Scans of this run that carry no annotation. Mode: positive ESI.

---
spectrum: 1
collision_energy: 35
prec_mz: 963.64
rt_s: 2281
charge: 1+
mzs: [760.37,597.23,611.75,448.58,761.17,610.77,449.51,447.51,762.48,612.59]
intensities: [100,93,81,76,72,70,48,47,45,40]

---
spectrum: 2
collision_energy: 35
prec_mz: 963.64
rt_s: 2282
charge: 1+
mzs: [761.38,612.53,449.60,448.45,598.30,760.75,762.38,613.56,611.47,597.13]
intensities: [100,81,70,66,66,61,50,44,32,30]

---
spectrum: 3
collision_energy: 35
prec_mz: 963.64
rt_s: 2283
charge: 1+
mzs: [447.64,761.25,760.18,449.47,612.65,448.52,946.61,610.68,630.41,430.73]
intensities: [100,90,68,66,66,62,38,37,37,35]

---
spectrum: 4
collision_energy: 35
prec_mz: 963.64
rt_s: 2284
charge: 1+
mzs: [449.61,612.33,598.46,597.40,467.37,450.50,611.32,599.40,614.43,761.69]
intensities: [100,96,86,83,83,83,69,69,58,51]

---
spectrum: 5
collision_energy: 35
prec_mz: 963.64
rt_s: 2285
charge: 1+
mzs: [760.12,879.49,448.15,449.22,611.62,450.15,597.31,761.75,610.38,946.46]
intensities: [100,83,73,53,50,39,36,32,30,29]

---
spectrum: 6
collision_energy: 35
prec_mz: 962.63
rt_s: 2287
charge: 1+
mzs: [760.34,597.82,879.64,449.46,448.24,612.32,779.21,629.04,761.54,596.97]
intensities: [100,92,76,73,67,66,63,57,57,48]

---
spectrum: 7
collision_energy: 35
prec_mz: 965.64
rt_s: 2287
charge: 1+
mzs: [449.56,762.17,612.32,947.49,613.50,451.57,880.48,599.43,761.45,948.56]
intensities: [100,96,87,45,44,37,35,35,31,29]

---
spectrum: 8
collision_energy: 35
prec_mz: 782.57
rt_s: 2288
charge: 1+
mzs: [722.36,723.54,502.51,598.53,599.35,641.59,573.59,459.47]
intensities: [100,36,10,9,6,3,2,2]

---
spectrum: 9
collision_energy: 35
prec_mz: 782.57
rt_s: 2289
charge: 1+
mzs: [723.69,765.34,724.54,600.38,502.48,391.34,521.37,738.96,520.54,373.15]
intensities: [100,68,44,43,34,30,22,20,20,19]

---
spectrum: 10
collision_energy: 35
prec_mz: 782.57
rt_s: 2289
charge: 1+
mzs: [504.55,522.49,724.42,642.99,461.49,502.32,761.02,738.75,686.70,599.68]
intensities: [100,72,61,51,50,45,42,35,34,31]

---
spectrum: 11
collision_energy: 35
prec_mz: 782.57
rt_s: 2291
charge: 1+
mzs: [724.52,521.61,765.50,723.57,737.60,600.60,655.54,503.50,681.81,685.42]
intensities: [100,92,70,66,57,53,40,39,36,34]

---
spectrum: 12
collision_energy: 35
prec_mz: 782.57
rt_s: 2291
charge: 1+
mzs: [582.03,766.71,720.94,433.47,520.33,646.64,741.23,724.87,672.43,559.73]
intensities: [100,98,66,60,54,49,46,44,42,41]

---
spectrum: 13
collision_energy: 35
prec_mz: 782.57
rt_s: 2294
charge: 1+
mzs: [504.50,724.54,503.50,766.38,643.52,697.43,692.62,699.86,710.56,601.35]
intensities: [100,100,94,92,67,66,63,60,54,52]

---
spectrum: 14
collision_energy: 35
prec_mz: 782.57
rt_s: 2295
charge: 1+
mzs: [722.45,723.41,598.45,721.54,502.46,520.44,764.70,599.58]
intensities: [100,22,20,14,13,6,4,3]

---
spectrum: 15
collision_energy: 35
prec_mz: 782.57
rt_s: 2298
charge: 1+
mzs: [724.55,723.02,521.37,503.18,520.45,723.90,747.06,765.03,727.29,453.38]
intensities: [100,68,57,51,48,38,32,28,28,20]

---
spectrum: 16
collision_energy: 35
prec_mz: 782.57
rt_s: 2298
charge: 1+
mzs: [724.34,766.62,461.23,504.37,725.59,599.60,612.99,643.58,522.51,760.30]
intensities: [100,89,86,76,67,63,61,42,41,36]

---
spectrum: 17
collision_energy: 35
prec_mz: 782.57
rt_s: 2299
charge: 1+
mzs: [722.31,723.39,502.45,520.42,599.68,598.61,597.67,641.50,684.80,764.70]
intensities: [100,27,10,8,8,7,4,3,3,3]

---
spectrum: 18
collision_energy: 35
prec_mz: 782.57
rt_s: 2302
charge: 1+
mzs: [722.43,723.49,721.70,502.40,598.68,597.99,599.53,520.43,764.67,641.60]
intensities: [100,34,14,10,9,6,5,4,4,4]

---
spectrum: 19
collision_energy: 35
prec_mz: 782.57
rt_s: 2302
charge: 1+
mzs: [766.73,597.45,643.42,270.12,599.65,741.69,471.44,522.35,765.75,374.84]
intensities: [100,80,79,70,69,66,66,61,58,50]

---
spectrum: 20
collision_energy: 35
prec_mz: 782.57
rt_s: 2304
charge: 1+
mzs: [722.45,723.44,598.59,721.53,502.50,599.52,520.27,764.73,763.89,597.52]
intensities: [100,28,13,9,7,4,4,3,3,2]

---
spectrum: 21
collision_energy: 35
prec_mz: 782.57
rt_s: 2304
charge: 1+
mzs: [724.65,765.45,502.61,723.43,600.80,642.85,503.53,369.09,748.56,357.28]
intensities: [100,60,57,55,49,49,47,32,28,25]

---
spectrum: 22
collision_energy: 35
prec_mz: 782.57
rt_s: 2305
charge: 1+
mzs: [522.44,502.37,643.70,479.41,601.58,775.42,595.40,766.87,767.72,724.68]
intensities: [100,90,80,75,74,61,59,55,53,50]

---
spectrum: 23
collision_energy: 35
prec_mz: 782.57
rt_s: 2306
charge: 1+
mzs: [722.50,723.41,721.76,598.47,502.45,520.41,599.65,641.54]
intensities: [100,29,21,17,8,5,3,2]

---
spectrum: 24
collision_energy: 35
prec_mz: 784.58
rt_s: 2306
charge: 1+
mzs: [504.56,766.88,765.98,502.43,643.44,752.08,575.46,725.34,734.29,588.86]
intensities: [100,79,69,68,58,55,46,44,42,42]

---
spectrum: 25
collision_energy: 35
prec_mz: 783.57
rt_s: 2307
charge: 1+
mzs: [724.26,723.23,503.43,751.38,642.83,765.08,599.38,521.35,586.75,724.88]
intensities: [100,84,63,60,48,44,34,34,32,29]

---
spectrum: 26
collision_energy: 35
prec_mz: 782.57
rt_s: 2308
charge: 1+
mzs: [722.46,723.53,721.46,598.56,502.42,520.47,599.35,641.63,597.61,478.78]
intensities: [100,37,12,11,11,8,8,5,5,3]

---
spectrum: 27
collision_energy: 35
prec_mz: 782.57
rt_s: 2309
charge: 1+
mzs: [724.38,765.29,503.38,642.85,347.21,582.96,502.62,748.81,461.29,737.74]
intensities: [100,48,48,26,19,17,17,16,15,14]

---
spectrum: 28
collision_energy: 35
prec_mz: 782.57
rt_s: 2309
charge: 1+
mzs: [504.44,643.72,724.50,502.43,766.61,522.68,740.51,738.60,459.49,774.14]
intensities: [100,75,62,55,40,37,32,31,30,30]

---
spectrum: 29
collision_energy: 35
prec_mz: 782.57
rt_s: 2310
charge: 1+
mzs: [722.38,723.48,598.58,502.48,750.56,641.15,597.94,520.77,599.43,764.56]
intensities: [100,38,9,7,4,4,3,3,2,2]

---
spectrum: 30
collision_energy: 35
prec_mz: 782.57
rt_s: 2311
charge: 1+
mzs: [504.54,766.23,502.36,738.15,752.61,767.04,739.70,698.66,553.91,754.67]
intensities: [100,56,46,41,33,32,29,28,27,27]

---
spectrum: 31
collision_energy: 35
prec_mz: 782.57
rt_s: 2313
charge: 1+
mzs: [722.44,723.46,721.66,598.53,502.45,520.43,599.58,597.55]
intensities: [100,34,17,12,12,9,4,3]

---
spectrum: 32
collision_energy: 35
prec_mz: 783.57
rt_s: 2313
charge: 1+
mzs: [502.54,503.49,765.53,724.38,723.54,520.50,461.40,510.55,642.56,611.60]
intensities: [100,97,78,52,49,47,41,40,39,38]

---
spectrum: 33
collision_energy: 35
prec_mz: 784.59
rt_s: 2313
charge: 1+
mzs: [766.45,642.72,461.34,575.57,643.64,581.02,592.45,692.55,562.67,504.46]
intensities: [100,30,27,23,21,19,19,16,15,15]

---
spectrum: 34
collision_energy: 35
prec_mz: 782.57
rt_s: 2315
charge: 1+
mzs: [722.46,723.55,721.77,598.61,502.25,520.37,641.14,599.64,597.88,576.72]
intensities: [100,26,24,14,12,8,5,5,4,3]

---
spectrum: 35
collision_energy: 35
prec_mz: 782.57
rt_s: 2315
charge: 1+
mzs: [502.64,643.39,766.84,699.24,504.40,446.41,721.10,461.47,635.95,520.13]
intensities: [100,80,68,57,50,37,34,34,33,32]

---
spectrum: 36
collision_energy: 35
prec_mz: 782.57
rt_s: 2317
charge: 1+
mzs: [722.46,723.42,721.71,598.52,502.40,520.56,641.45,599.57,576.44,597.76]
intensities: [100,29,16,10,9,5,4,3,3,2]

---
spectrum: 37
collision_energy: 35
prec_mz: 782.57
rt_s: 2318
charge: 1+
mzs: [766.62,522.26,739.54,502.89,521.24,520.27,475.48,700.07,601.81,752.60]
intensities: [100,68,68,56,51,46,40,39,39,37]

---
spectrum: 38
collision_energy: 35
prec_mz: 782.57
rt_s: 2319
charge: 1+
mzs: [723.34,724.39,502.52,765.60,503.48,642.27,520.44,539.65,727.68,521.43]
intensities: [100,98,41,35,26,19,17,17,15,14]

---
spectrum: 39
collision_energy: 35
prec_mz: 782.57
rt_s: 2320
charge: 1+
mzs: [502.55,738.81,724.42,504.67,739.55,699.43,521.54,752.58,433.77,663.74]
intensities: [100,58,56,41,34,32,31,31,29,28]

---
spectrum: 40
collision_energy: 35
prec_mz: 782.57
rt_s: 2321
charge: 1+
mzs: [722.50,723.54,721.86,598.48,502.42,763.80,641.78,599.58,597.67,520.44]
intensities: [100,26,17,15,10,5,4,4,4,3]

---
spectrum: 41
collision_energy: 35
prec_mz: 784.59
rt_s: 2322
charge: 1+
mzs: [766.77,520.26,643.56,473.18,522.39,761.07,568.39,724.51,521.31,445.30]
intensities: [100,86,73,70,60,54,51,49,45,45]

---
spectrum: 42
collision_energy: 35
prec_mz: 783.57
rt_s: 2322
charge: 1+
mzs: [724.46,723.27,642.36,521.28,765.57,637.71,502.55,740.46,503.47,738.71]
intensities: [100,76,49,33,28,25,22,20,19,16]

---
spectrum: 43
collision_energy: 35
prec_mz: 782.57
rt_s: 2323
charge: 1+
mzs: [722.46,723.47,598.61,721.64,502.48,520.34,599.67,641.64,597.75]
intensities: [100,22,13,11,9,6,4,4,4]

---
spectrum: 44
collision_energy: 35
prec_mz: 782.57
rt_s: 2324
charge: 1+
mzs: [724.74,766.63,643.62,726.50,521.33,699.67,721.18,425.38,724.12,644.59]
intensities: [100,94,77,70,64,63,60,59,52,48]

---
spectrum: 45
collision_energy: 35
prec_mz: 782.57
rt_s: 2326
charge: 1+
mzs: [722.44,723.50,598.47,721.61,502.46,599.62,641.50,520.30,597.28,683.86]
intensities: [100,34,22,17,13,5,5,4,3,3]

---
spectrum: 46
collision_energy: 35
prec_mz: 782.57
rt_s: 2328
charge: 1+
mzs: [722.44,723.54,598.55,721.59,502.43,520.40,599.55,641.64,597.42,737.67]
intensities: [100,35,16,14,12,7,5,3,2,2]

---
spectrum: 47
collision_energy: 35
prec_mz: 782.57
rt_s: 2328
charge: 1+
mzs: [766.65,504.32,502.32,775.50,643.37,599.47,697.35,752.35,642.64,703.49]
intensities: [100,85,71,56,52,51,46,46,43,42]

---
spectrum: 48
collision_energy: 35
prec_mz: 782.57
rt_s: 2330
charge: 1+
mzs: [722.42,723.40,721.66,502.45,598.62,520.43,599.66,764.45,684.61,625.48]
intensities: [100,36,18,13,10,9,8,3,3,2]

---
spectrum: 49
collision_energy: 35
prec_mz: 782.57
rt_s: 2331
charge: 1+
mzs: [520.36,502.28,504.55,643.74,767.31,766.22,724.23,461.55,752.28,599.38]
intensities: [100,51,42,40,36,34,33,32,29,26]

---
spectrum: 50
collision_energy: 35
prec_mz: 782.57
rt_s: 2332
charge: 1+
mzs: [722.43,723.43,721.53,502.56,598.55,641.43,520.37,599.66,763.65,597.72]
intensities: [100,37,18,12,12,7,6,4,4,2]

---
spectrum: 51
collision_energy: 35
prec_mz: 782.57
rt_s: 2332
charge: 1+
mzs: [724.23,503.42,765.57,541.51,521.67,599.97,696.46,725.05,681.26,676.08]
intensities: [100,61,52,49,41,32,31,31,29,22]

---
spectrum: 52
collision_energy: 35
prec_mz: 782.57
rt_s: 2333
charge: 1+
mzs: [766.58,522.48,724.49,504.47,520.40,641.54,656.57,387.70,503.07,643.61]
intensities: [100,36,28,21,21,20,19,18,17,14]

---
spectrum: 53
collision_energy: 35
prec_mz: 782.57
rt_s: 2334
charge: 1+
mzs: [722.37,723.51,598.40,502.50,520.43,599.51,641.57,764.40,739.55,576.45]
intensities: [100,28,14,9,5,4,3,3,3,2]

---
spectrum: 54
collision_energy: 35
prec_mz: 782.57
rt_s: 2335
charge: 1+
mzs: [503.45,724.16,765.21,521.39,600.06,722.26,685.53,502.39,724.77,642.49]
intensities: [100,92,61,51,50,46,45,45,43,39]

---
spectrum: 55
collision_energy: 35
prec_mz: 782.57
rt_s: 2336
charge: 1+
mzs: [722.41,723.52,598.63,599.69,502.27,597.93,721.31,520.47,764.14,684.77]
intensities: [100,37,18,6,6,6,5,4,4,4]

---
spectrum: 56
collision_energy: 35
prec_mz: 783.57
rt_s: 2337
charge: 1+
mzs: [724.54,723.47,503.37,502.43,642.59,765.70,520.32,600.74,453.35,751.04]
intensities: [100,52,43,43,43,40,38,28,21,21]

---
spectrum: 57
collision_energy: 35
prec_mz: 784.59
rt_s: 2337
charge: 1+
mzs: [724.32,766.74,504.66,600.42,741.08,503.64,502.50,767.52,350.85,520.42]
intensities: [100,62,53,50,48,43,41,41,37,36]

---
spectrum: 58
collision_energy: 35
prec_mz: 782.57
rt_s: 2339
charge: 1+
mzs: [722.47,723.52,721.77,598.56,520.46,764.58,502.54,599.54,597.54,632.67]
intensities: [100,29,24,16,9,8,8,6,4,3]

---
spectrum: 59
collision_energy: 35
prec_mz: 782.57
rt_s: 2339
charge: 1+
mzs: [724.23,502.51,686.76,617.22,504.71,503.57,742.95,601.36,559.37,583.11]
intensities: [100,77,64,61,61,52,49,46,46,44]

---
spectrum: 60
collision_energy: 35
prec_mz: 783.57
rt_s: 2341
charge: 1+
mzs: [724.49,723.59,502.52,765.45,600.57,683.37,465.21,599.70,470.56,449.29]
intensities: [100,60,45,41,41,35,28,22,22,22]

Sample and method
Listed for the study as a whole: Medicago truncatula, blank sample
Acquired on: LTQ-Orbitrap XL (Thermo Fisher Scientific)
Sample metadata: organism: Medicago truncatula; cultivar: Jemalong A17; treatment: 13C-labeled; tissue: shoot
Dataset: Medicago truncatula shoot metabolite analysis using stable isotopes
